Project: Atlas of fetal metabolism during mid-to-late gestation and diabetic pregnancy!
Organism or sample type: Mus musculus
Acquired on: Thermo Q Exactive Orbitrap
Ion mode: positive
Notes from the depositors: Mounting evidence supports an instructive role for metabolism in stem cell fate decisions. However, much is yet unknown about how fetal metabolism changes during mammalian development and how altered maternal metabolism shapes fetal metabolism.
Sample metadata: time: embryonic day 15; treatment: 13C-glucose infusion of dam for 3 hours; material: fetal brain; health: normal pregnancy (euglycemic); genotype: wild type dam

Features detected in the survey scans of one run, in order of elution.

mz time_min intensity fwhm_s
295.237 22.90 5.9e4 20
272.257 22.90 5.8e4 20
428.889 22.90 5.5e4 16
235.079 22.90 5.0e4 37
451.907 22.90 4.5e4 16
258.242 22.90 4.4e4 20
223.095 22.90 4.2e4 26
214.179 22.90 4.1e4 27
288.252 22.90 3.7e4 20
434.880 22.90 3.6e4 16
353.265 22.90 3.5e4 16
256.226 22.90 3.4e4 20
318.299 22.90 3.4e4 20
244.226 22.90 3.4e4 20
300.288 22.90 3.1e4 20
211.169 22.90 3.1e4 23
258.205 22.90 3.1e4 23
330.216 22.90 3.0e4 23
297.158 22.90 2.9e4 23
267.205 22.90 2.7e4 16
346.980 22.90 2.7e4 148
381.295 22.90 2.6e4 20
374.901 22.90 2.6e4 159
222.148 22.90 2.5e4 16
212.032 22.90 2.3e4 68
198.185 22.90 2.2e4 20
375.935 22.90 2.1e4 30
336.324 22.90 2.0e4 20
227.199 22.90 2.0e4 23
212.070 22.90 2.0e4 43
166.086 22.90 2.0e4 27
310.199 22.90 2.0e4 20
251.174 22.90 2.0e4 13
230.210 22.90 1.9e4 20
177.127 22.90 1.8e4 23
255.231 22.90 1.8e4 20
212.136 22.90 1.8e4 58
240.195 22.90 1.8e4 16
163.075 22.90 1.8e4 30
212.013 22.90 1.8e4 81
286.273 22.90 1.7e4 20
262.237 22.90 1.6e4 20
162.112 22.90 1.6e4 26
226.179 22.90 1.6e4 23
242.210 22.90 1.6e4 20
376.340 22.90 1.5e4 16
296.050 22.90 1.4e4 40
251.126 22.90 1.4e4 20
257.221 22.90 1.4e4 16
232.190 22.90 1.4e4 30
284.195 22.90 1.4e4 33
283.262 22.90 1.4e4 13
293.221 22.90 1.3e4 16
373.943 22.90 1.3e4 26
241.215 22.90 1.3e4 30
270.278 22.90 1.3e4 20
175.147 22.90 1.2e4 16
370.980 22.90 1.2e4 30
239.127 22.90 1.2e4 23
294.205 22.90 1.2e4 13
453.902 22.90 1.1e4 23
366.208 22.90 9.3e3 16
265.190 22.90 9.2e3 13
188.164 22.90 8.5e3 40
313.982 22.90 7.9e3 66
400.242 22.95 2.1e5 26
238.179 22.95 1.2e5 20
117.070 22.95 1.0e5 23
383.216 22.95 9.8e4 26
250.179 22.95 9.1e4 23
228.231 22.95 8.3e4 20
158.153 22.95 8.2e4 23
212.130 22.95 6.3e4 30
212.086 22.95 6.0e4 183
212.062 22.95 5.2e4 38
200.164 22.95 5.1e4 27
190.049 22.95 4.8e4 27
405.198 22.95 4.7e4 26
406.220 22.95 4.1e4 26
186.185 22.95 3.7e4 20
423.247 22.95 3.0e4 26
242.246 22.95 2.6e4 17
231.115 22.95 2.6e4 40
224.200 22.95 2.5e4 17
680.477 22.95 2.5e4 20
186.148 22.95 2.5e4 37
355.366 22.95 2.3e4 17
353.205 22.95 2.3e4 26
216.195 22.95 2.2e4 23
91.054 22.95 2.0e4 23
327.076 22.95 2.0e4 17
212.053 22.95 1.9e4 37
144.138 22.95 1.7e4 33
545.996 22.95 1.7e4 23
194.153 22.95 1.7e4 23
161.095 22.95 1.7e4 26
223.168 22.95 1.6e4 27
243.136 22.95 1.6e4 30
286.200 22.95 1.5e4 26
209.059 22.95 1.5e4 17
182.117 22.95 1.4e4 30
253.190 22.95 1.4e4 13
201.159 22.95 1.3e4 33
388.210 22.95 1.3e4 16
452.879 22.95 1.2e4 20
421.171 22.95 1.1e4 33
298.273 22.95 1.1e4 34
170.153 22.95 1.1e4 23
331.200 22.95 1.1e4 16
119.085 22.95 9.5e3 30
224.127 22.95 7.7e3 235
249.195 23.01 1.3e5 20
256.262 23.01 1.2e5 17
236.073 23.01 1.0e5 23
200.200 23.01 5.7e4 20
220.169 23.01 5.1e4 17
181.133 23.01 4.5e4 20
172.169 23.01 4.4e4 23
210.185 23.01 4.3e4 20
190.957 23.01 3.4e4 24
212.074 23.01 3.4e4 30
180.101 23.01 2.7e4 27
227.211 23.01 2.7e4 30
219.098 23.01 2.4e4 20
214.216 23.01 2.4e4 17
225.195 23.01 2.4e4 20
212.117 23.01 2.2e4 26
241.085 23.01 2.0e4 27
284.293 23.01 2.0e4 20
240.170 23.01 1.9e4 30
174.148 23.01 1.9e4 23
165.102 23.01 1.8e4 23
226.121 23.01 1.7e4 20
223.179 23.01 1.7e4 13
230.117 23.01 1.7e4 30
154.122 23.01 1.5e4 23
156.138 23.01 1.3e4 33
396.914 23.01 1.2e4 38
178.122 23.01 1.2e4 24
234.184 23.01 1.0e4 23
192.138 23.01 8.1e3 20
169.133 23.06 7.7e4 30
151.086 23.06 4.1e4 23
188.957 23.06 3.4e4 24
219.046 23.06 2.9e4 23
236.200 23.06 2.2e4 14
250.986 23.06 2.0e4 17
433.355 23.06 1.9e4 17
164.106 23.06 8.9e3 17
168.138 23.06 8.6e3 154
257.098 23.06 8.3e3 21
250.190 23.06 7.9e3 28
220.132 23.12 1.1e5 20
202.122 23.12 1.1e5 17
181.169 23.12 2.0e4 14
195.185 23.12 1.7e4 14
139.122 23.12 9.1e3 14
158.096 23.18 4.0e4 20
226.158 23.18 2.1e4 14
132.076 23.18 1.8e4 100
147.076 23.18 1.6e4 121
195.112 23.18 1.4e4 28
614.569 23.18 9.3e3 29
117.138 23.18 8.4e3 238
171.087 23.18 5.9e3 18
218.210 23.24 7.2e4 21
122.060 23.24 5.7e4 28
144.080 23.24 2.4e4 21
138.066 23.24 1.6e4 56
156.080 23.24 7.4e3 14
198.127 23.24 6.8e3 14
130.065 23.24 6.8e3 14
184.169 23.29 2.0e4 38
198.054 23.29 1.2e4 22
147.055 23.36 6.8e3 14
89.071 23.36 5.0e3 51
194.128 23.36 4.6e3 90
200.967 23.42 2.3e4 161
186.952 23.42 1.4e4 160
181.996 23.48 8.8e3 147
170.997 23.48 5.3e3 91
178.985 23.54 4.6e4 147
151.032 23.54 7.2e3 18
216.941 23.54 3.8e3 15
180.981 23.59 1.8e4 140
202.963 23.59 8.9e3 144
298.345 23.59 6.5e3 47
137.024 23.59 3.6e3 51
205.143 23.59 3.4e3 14
391.958 23.66 8.8e3 172
270.314 23.66 8.3e3 51
169.001 23.72 1.2e4 132
212.024 23.72 5.8e3 112
181.014 23.72 4.2e3 65
361.210 23.72 3.6e3 47
242.283 23.78 2.5e4 54
183.017 23.78 4.3e3 69
166.965 23.84 3.4e3 18
193.001 23.90 9.5e4 144
194.996 23.90 3.4e4 147
214.252 23.90 2.0e4 65
207.017 23.90 1.4e4 137
216.978 23.90 7.1e3 116
366.072 23.90 5.1e3 65
110.060 23.90 4.3e3 65
210.027 23.96 1.2e4 155
388.340 23.96 3.6e3 33
214.983 24.02 1.7e4 172
196.012 24.02 1.3e4 140
209.012 24.02 5.1e3 69
218.109 24.02 4.2e3 47
170.081 24.14 3.3e3 51
154.990 24.20 2.2e4 44
156.990 24.20 5.8e3 69
212.177 24.26 1.5e4 69
194.153 24.26 1.2e4 54
196.016 24.26 9.2e3 36
194.004 24.26 6.2e3 126
212.070 24.26 6.1e3 33
230.129 24.26 5.8e3 32
196.994 24.26 5.5e3 91
244.262 24.26 5.2e3 40
243.194 24.32 5.2e3 129
245.209 24.32 4.2e3 104
201.148 24.38 4.4e3 172
324.142 24.44 4.3e3 72
269.209 24.50 4.5e3 86
344.226 24.50 3.8e3 25
216.941 24.50 3.5e3 14
212.116 24.62 1.1e4 47
212.076 24.62 9.7e3 87
247.225 24.62 4.5e3 112
155.069 24.62 3.7e3 33
129.065 24.62 3.7e3 22
212.062 24.68 1.4e4 18
212.079 24.68 9.1e3 61
251.199 24.68 4.9e3 69
241.178 24.68 4.8e3 68
116.107 24.68 4.4e3 147
264.252 24.68 3.9e3 22
258.278 24.74 5.4e3 72
171.106 24.74 5.3e3 76
179.106 24.74 5.0e3 203
140.070 24.74 4.1e3 22
319.164 24.80 4.7e3 72
295.971 24.80 4.6e3 101
257.098 24.80 4.6e3 139
267.170 24.80 4.2e3 80
344.033 24.80 3.9e3 15
229.179 24.80 3.7e3 50
208.107 24.86 4.1e3 28
212.011 24.93 2.9e4 18
212.131 24.93 1.6e4 25
171.171 24.93 1.0e4 29
161.116 24.98 4.3e3 71
171.106 25.04 5.7e3 18
159.101 25.04 4.0e3 25
195.137 25.10 4.8e3 164
211.096 25.10 4.3e3 101
111.117 25.10 4.2e3 46
154.122 25.10 3.6e3 21
138.091 25.16 4.8e3 212
171.121 25.22 7.5e3 28
159.148 25.22 6.9e3 207
380.335 25.22 4.3e3 76
323.168 25.28 5.1e3 122
200.171 25.28 5.0e3 133
140.070 25.28 4.8e3 53
298.272 25.28 4.8e3 150
285.179 25.28 4.8e3 127
237.184 25.28 4.8e3 129
138.054 25.28 4.5e3 61
224.090 25.28 4.4e3 122
241.143 25.28 4.2e3 79
185.127 25.28 4.1e3 43
171.103 25.34 6.7e3 203
135.080 25.34 5.0e3 238
268.153 25.34 4.6e3 64
230.247 25.39 6.2e4 46
212.105 25.39 2.2e4 36
194.153 25.39 1.1e4 60
181.133 25.39 4.6e3 64
82.053 25.39 4.0e3 35
145.985 25.39 3.8e3 36
331.184 25.39 3.7e3 64
213.094 25.46 1.6e4 39
409.242 25.46 7.1e3 186
299.159 25.46 4.2e3 35
103.087 25.46 3.8e3 35
208.126 25.46 3.7e3 39
212.090 25.52 5.3e4 56
238.198 25.52 4.4e3 129
309.179 25.52 4.1e3 143
260.148 25.52 4.0e3 21
230.129 25.57 5.7e3 32
304.298 25.64 1.5e4 53
190.143 25.64 4.3e3 102
215.138 25.69 4.7e3 49
148.096 25.69 4.3e3 63
81.017 25.69 3.9e3 21
171.120 25.75 7.9e3 143
210.071 25.75 4.6e3 39
212.072 25.81 8.3e3 50
91.054 25.81 5.7e3 99
278.083 25.81 4.3e3 49
468.387 25.81 4.0e3 85
341.216 25.87 5.9e3 145
371.314 25.87 4.7e3 227
426.162 25.87 4.3e3 25
246.169 25.87 4.1e3 25
202.216 25.93 2.5e4 39
228.267 25.93 8.6e3 95
104.059 25.93 4.5e3 49
117.091 25.93 4.0e3 67
383.202 25.98 4.5e3 60
173.128 25.98 4.2e3 63
283.101 25.98 3.9e3 21
212.178 26.04 2.1e4 42
229.126 26.04 5.6e3 225
232.190 26.04 5.2e3 123
536.162 26.04 4.7e3 147
452.392 26.04 4.6e3 39
251.199 26.04 4.6e3 56
130.065 26.04 4.5e3 53
129.127 26.04 3.8e3 31
490.977 26.11 6.0e3 28
212.063 26.16 2.9e4 28
212.053 26.16 1.2e4 67
254.148 26.16 4.8e3 81
241.178 26.16 4.3e3 38
152.070 26.16 4.3e3 42
154.989 26.22 4.4e4 17
245.210 26.22 4.5e3 25
214.252 26.28 5.5e3 116
224.127 26.28 4.1e3 35
212.136 26.40 1.3e4 63
171.104 26.40 7.5e3 161
139.075 26.40 5.2e3 193
224.090 26.40 4.6e3 45
324.142 26.40 4.4e3 56
170.080 26.40 3.8e3 56
212.073 26.45 9.7e3 73
212.117 26.45 8.8e3 35
119.085 26.45 4.4e3 35
299.158 26.45 3.9e3 45
212.114 26.51 1.3e4 35
171.120 26.51 8.1e3 45
298.272 26.51 4.9e3 66
241.143 26.51 4.3e3 56
155.069 26.51 4.2e3 42
201.147 26.51 3.9e3 42
212.010 26.57 1.3e4 45
212.068 26.57 5.9e3 28
148.096 26.57 4.2e3 21
213.195 26.62 6.1e3 52
309.179 26.62 4.5e3 42
137.024 26.62 3.9e3 42
158.190 26.69 3.6e4 69
200.236 26.69 8.0e3 113
174.184 26.69 4.9e3 17
173.128 26.69 4.6e3 38
186.221 26.74 3.8e4 201
247.225 26.74 4.4e3 84
214.216 26.80 6.9e3 49
212.176 26.86 3.1e4 66
185.128 26.86 5.0e3 59
194.153 26.92 8.5e3 66
187.224 26.92 5.2e3 84
155.117 26.92 4.7e3 77
171.120 26.97 8.2e3 24
199.096 27.03 4.5e3 173
245.209 27.03 4.2e3 28
294.132 27.09 4.7e3 91
200.171 27.09 4.4e3 69
422.183 27.09 4.2e3 105
217.081 27.09 3.8e3 34
154.990 27.15 5.0e4 45
212.126 27.15 4.0e4 28
224.090 27.15 4.0e3 28
171.120 27.21 8.2e3 31
194.128 27.21 4.3e3 17
156.990 27.26 8.6e3 41
104.082 27.26 4.4e3 59
184.965 27.26 4.4e3 35
323.168 27.32 4.6e3 24
134.080 27.32 4.2e3 69
157.133 27.32 4.0e3 14
212.063 27.38 2.8e4 27
167.081 27.38 4.0e3 21
252.206 27.38 4.0e3 31
212.053 27.43 1.0e4 59
388.340 27.43 4.6e3 28
78.956 27.43 4.6e3 52
424.184 27.43 4.5e3 80
212.129 27.49 3.9e4 42
89.071 27.49 4.5e3 108
269.210 27.49 4.2e3 27
212.118 27.55 1.0e4 28
153.050 27.55 4.5e3 111
137.024 27.61 3.8e3 21
422.182 27.67 5.0e3 18
190.143 27.67 4.3e3 38
